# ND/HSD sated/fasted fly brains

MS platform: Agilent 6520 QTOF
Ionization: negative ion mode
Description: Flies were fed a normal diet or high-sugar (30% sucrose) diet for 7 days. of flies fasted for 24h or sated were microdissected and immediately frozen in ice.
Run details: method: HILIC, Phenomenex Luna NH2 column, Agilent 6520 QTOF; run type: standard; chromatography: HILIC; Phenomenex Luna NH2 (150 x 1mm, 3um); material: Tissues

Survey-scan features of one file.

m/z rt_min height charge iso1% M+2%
188.939 7.78 7.6e2 - - -
204.912 7.78 6.4e2 - - -
177.040 7.82 9.9e2 - - -
325.021 7.82 5.8e2 - - -
235.181 7.83 8.9e2 - - -
270.878 7.85 1.3e3 - - -
234.921 7.87 1.0e3 - - -
352.857 7.87 8.2e2 - - -
388.812 7.87 6.5e2 - - -
235.183 7.88 8.5e2 - - -
358.877 7.88 7.3e2 - - -
256.234 7.88 6.1e2 - - -
114.925 7.90 7.8e2 - - -
209.933 7.90 6.5e2 - - -
137.935 7.90 5.7e2 - - -
115.076 7.93 1.3e3 - - -
233.922 7.93 1.0e3 - - -
213.962 7.93 9.3e2 - - -
121.029 7.93 6.9e2 - - -
312.907 7.93 6.7e2 - - -
265.145 7.93 6.0e2 - - -
241.217 7.93 5.6e2 - - -
176.928 7.95 1.0e3 - - -
263.042 7.95 8.0e2 - - -
257.921 7.95 7.4e2 - - -
140.938 7.95 6.0e2 - - -
337.893 7.97 6.6e2 - - -
435.086 7.97 5.6e2 - - -
435.081 7.98 6.4e2 - - -
287.909 7.98 6.0e2 - - -
336.900 8.00 1.4e3 - - -
150.938 8.00 6.2e2 - - -
296.080 8.02 6.2e2 - - -
139.006 8.03 5.7e2 - - -
312.905 8.07 7.5e2 - - -
265.149 8.07 6.8e2 - - -
984.002 8.10 7.0e2 - - -
188.937 8.12 5.6e2 - - -
176.980 8.13 1.4e3 - - -
152.935 8.15 5.9e2 - - -
272.879 8.18 5.9e2 - - -
254.906 8.20 8.6e2 - - -
1042.049 8.20 6.1e2 - - -
199.170 8.22 8.6e2 - - -
388.814 8.22 6.4e2 - - -
337.896 8.23 6.1e2 - - -
227.203 8.25 6.3e2 - - -
354.855 8.27 6.5e2 - - -
997.016 8.28 1.0e3 1 36 -
794.005 8.28 5.4e2 - - -
180.034 8.32 6.5e2 - - -
315.254 8.33 1.1e3 - - -
254.903 8.33 1.1e3 - - -
1015.985 8.35 7.7e2 - - -
204.915 8.35 7.3e2 - - -
330.981 8.35 6.8e2 - - -
330.911 8.35 6.5e2 - - -
132.938 8.37 1.4e3 - - -
435.079 8.37 8.1e2 - - -
983.987 8.38 6.9e2 - - -
227.197 8.38 5.7e2 - - -
335.900 8.40 6.1e2 - - -
257.155 8.42 1.1e3 - - -
124.991 8.42 8.9e2 - - -
265.147 8.42 7.5e2 - - -
120.038 8.43 1.1e3 - - -
284.266 8.43 5.8e2 - - -
186.973 8.45 8.4e2 - - -
352.851 8.45 7.5e2 - - -
227.199 8.48 7.1e2 - - -
152.936 8.48 6.0e2 - - -
212.914 8.50 7.7e2 - - -
214.910 8.52 7.1e2 - - -
1031.976 8.52 5.7e2 - - -
256.236 8.52 5.6e2 - - -
234.921 8.53 1.2e3 - - -
254.957 8.53 8.7e2 - - -
807.989 8.53 5.7e2 - - -
119.979 8.53 5.7e2 - - -
352.859 8.55 5.4e2 - - -
325.022 8.57 6.0e2 - - -
256.233 8.57 5.5e2 - - -
330.915 8.58 5.5e2 - - -
205.160 8.60 6.0e2 - - -
268.155 8.62 1.1e3 - - -
180.991 8.62 6.0e2 - - -
285.046 8.63 1.1e3 - - -
958.974 8.63 1.1e3 - - -
287.912 8.63 5.8e2 - - -
310.901 8.65 7.9e2 - - -
271.085 8.67 6.8e2 - - -
239.095 8.68 1.3e3 - - -
212.912 8.68 7.0e2 - - -
983.999 8.72 9.0e2 - - -
209.071 8.77 8.4e2 - - -
983.990 8.78 8.4e2 - - -
133.990 8.80 1.2e3 - - -
198.955 8.80 6.5e2 - - -
196.902 8.83 5.4e2 - - -
294.892 8.85 5.6e2 - - -
